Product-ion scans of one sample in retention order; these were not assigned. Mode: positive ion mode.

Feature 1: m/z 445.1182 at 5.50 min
very strong at m/z 359.0289.
strong at m/z 149.0450; 255.1568; 313.1985; 341.0179; 371.2389; 385.2562.
medium at m/z 123.0418; 197.1147; 255.1201.

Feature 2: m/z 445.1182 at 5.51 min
very strong at m/z 429.0873.
medium at m/z 255.1058; 313.1983; 371.2259; 385.2696; 427.3142.
weak at m/z 329.1675; 341.0110.

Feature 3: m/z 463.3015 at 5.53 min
very strong at m/z 446.1540.
medium at m/z 369.3549; 405.2227; 431.2777; 445.3496.
weak at m/z 334.2626; 376.3198; 387.2403; 403.2874; 433.2162.

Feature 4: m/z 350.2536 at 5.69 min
very strong at m/z 292.2382; 332.3658.
strong at m/z 333.2363.
medium at m/z 274.3410; 287.2748; 293.1993; 299.2791; 305.3089; 315.2846; 318.3112.

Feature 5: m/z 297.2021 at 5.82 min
very strong at m/z 196.1112; 265.2029.
strong at m/z 279.2311.
medium at m/z 102.1278; 195.1636; 237.1890; 251.3115; 253.2426; 261.1776.
weak at m/z 196.9392.

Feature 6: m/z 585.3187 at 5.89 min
very strong at m/z 553.3860.
medium at m/z 239.1405; 283.1670; 315.2059; 359.2480; 521.3625.
weak at m/z 163.1415; 567.4417.

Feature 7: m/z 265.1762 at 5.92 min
very strong at m/z 233.1297; 247.1302.
strong at m/z 195.0801.
medium at m/z 149.1167; 205.1737; 219.1136; 223.1700; 229.2716; 237.0841.
weak at m/z 207.2159.

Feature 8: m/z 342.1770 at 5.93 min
very strong at m/z 324.2234; 325.1967.
strong at m/z 307.2751.
medium at m/z 258.2062; 268.2215; 282.2013; 296.2743; 297.2148; 306.3355; 310.2994.

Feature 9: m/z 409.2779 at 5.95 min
very strong at m/z 392.3091.
medium at m/z 292.2301; 293.2248; 333.2843; 349.2210; 391.3266.
weak at m/z 351.2681; 361.3498; 377.2118.

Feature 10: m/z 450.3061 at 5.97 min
very strong at m/z 392.3359.
strong at m/z 432.3401.
medium at m/z 292.2811; 390.2824; 391.3366; 415.2871; 418.3718; 433.2907; 434.2329; 441.8711.

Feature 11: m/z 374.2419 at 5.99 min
very strong at m/z 357.2476; 358.1258.
strong at m/z 291.1957; 356.3066.
medium at m/z 290.2342; 297.2240; 300.1526; 318.2533; 339.2681; 342.2516.

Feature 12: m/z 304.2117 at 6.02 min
very strong at m/z 234.1546.
strong at m/z 233.1507.
medium at m/z 99.0808; 113.0598; 211.1321; 286.1827.
weak at m/z 95.0855; 121.1018; 204.0792; 228.1502.

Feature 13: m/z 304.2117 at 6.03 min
very strong at m/z 234.1842; 286.2222; 287.2477.
strong at m/z 211.1128; 233.1867; 269.1162.
medium at m/z 169.0744; 237.2059; 251.1855; 272.1479.

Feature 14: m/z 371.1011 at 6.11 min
very strong at m/z 285.0097; 355.0700.
medium at m/z 183.0627; 239.1257; 255.1201; 266.9994; 283.1883; 299.0617; 326.1628; 354.1577.

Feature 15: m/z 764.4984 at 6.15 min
very strong at m/z 683.5190.
medium at m/z 199.1646; 331.2537; 577.5284; 595.3885; 665.5435; 682.7190.
weak at m/z 375.3285; 419.3300; 507.2842.

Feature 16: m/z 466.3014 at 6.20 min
very strong at m/z 448.3714.
strong at m/z 408.3676; 419.3733; 449.2596.
medium at m/z 392.2731; 393.3694; 406.2662; 421.6749; 431.2952; 434.3229.

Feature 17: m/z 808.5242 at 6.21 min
very strong at m/z 199.1328.
medium at m/z 133.0860; 213.1484; 225.1483.
weak at m/z 103.0391; 109.1014.

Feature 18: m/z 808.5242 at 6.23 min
very strong at m/z 727.4813.
medium at m/z 199.0832; 331.2133; 621.5353; 639.5338; 709.4598.
weak at m/z 357.2885; 375.2557; 577.4724; 791.5085.

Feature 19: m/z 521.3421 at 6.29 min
very strong at m/z 215.0891; 445.4453; 463.4094; 489.2991; 503.3563.
strong at m/z 295.2094; 339.2552; 504.4661.
medium at m/z 181.0850; 461.2629.

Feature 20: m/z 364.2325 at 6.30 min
very strong at m/z 346.2491.
medium at m/z 101.0599; 140.1435; 292.2016.
weak at m/z 123.1171; 263.1761; 280.1653.

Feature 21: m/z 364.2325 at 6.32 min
very strong at m/z 346.2482.
medium at m/z 101.1178; 248.1986; 280.1489; 292.2545; 332.2561; 347.2490.
weak at m/z 157.1488; 304.2380; 329.1927.

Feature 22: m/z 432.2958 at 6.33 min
very strong at m/z 387.2032.
strong at m/z 320.9142; 415.2667.
medium at m/z 321.9500; 322.9991; 344.0257; 397.2249; 414.3954.
weak at m/z 369.2268; 381.3087.

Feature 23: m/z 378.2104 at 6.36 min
very strong at m/z 292.2136; 360.2753.
medium at m/z 102.0949; 239.1999; 361.2167.
weak at m/z 99.0984; 113.1271; 210.1712; 265.2613; 293.2069.

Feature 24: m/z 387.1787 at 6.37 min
very strong at m/z 105.0445; 281.0979.
strong at m/z 263.0570.
medium at m/z 119.0210; 127.0017; 233.0358; 245.0784; 265.0736; 369.1978.
weak at m/z 144.9976.

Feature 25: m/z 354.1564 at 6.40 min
very strong at m/z 266.9814; 336.2359.
strong at m/z 337.2479.
medium at m/z 222.1641; 293.2089; 294.2390; 295.2726; 296.2759; 318.3110; 335.3037.

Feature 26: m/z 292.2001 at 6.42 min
very strong at m/z 274.1877.
strong at m/z 209.1422; 275.1257.
medium at m/z 164.1251; 218.2262; 220.2152; 234.2492; 236.2272; 256.1284; 260.2211.

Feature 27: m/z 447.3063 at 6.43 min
very strong at m/z 431.1360.
medium at m/z 289.1415; 388.2959; 389.3153; 402.3428; 415.3058; 429.3021; 430.4232.
weak at m/z 333.2587; 343.0850.

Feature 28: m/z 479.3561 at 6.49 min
very strong at m/z 292.2021.
medium at m/z 123.0808; 376.2609; 392.2542.
weak at m/z 123.1172; 140.1436; 143.1170; 169.0858; 193.0834; 207.0632.

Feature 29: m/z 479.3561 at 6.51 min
very strong at m/z 392.2784; 462.3302.
strong at m/z 421.2286; 461.2574.
medium at m/z 292.2734; 391.1972; 403.2324; 419.2382; 447.3160; 470.8464.

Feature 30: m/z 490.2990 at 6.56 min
very strong at m/z 309.2436; 459.3084.
strong at m/z 265.2866.
medium at m/z 227.1742; 233.1380; 277.2549; 427.3227; 433.3678; 473.3806; 474.3389.

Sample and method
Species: Homo sapiens
Mass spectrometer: LTQ Orbitrap Velos
Study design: Lipidomics of primary human lung fibroblasts infected with recombinant MERS coronavirus (icMERS-CoV) or mock-infected, sampled over a 0 to 48 h time course. The design aims to capture host lipid responses to infection.
Method: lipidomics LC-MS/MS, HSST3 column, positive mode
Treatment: mock infection (control)
Material: primary lung fibroblasts
Time: 12 h
Dataset: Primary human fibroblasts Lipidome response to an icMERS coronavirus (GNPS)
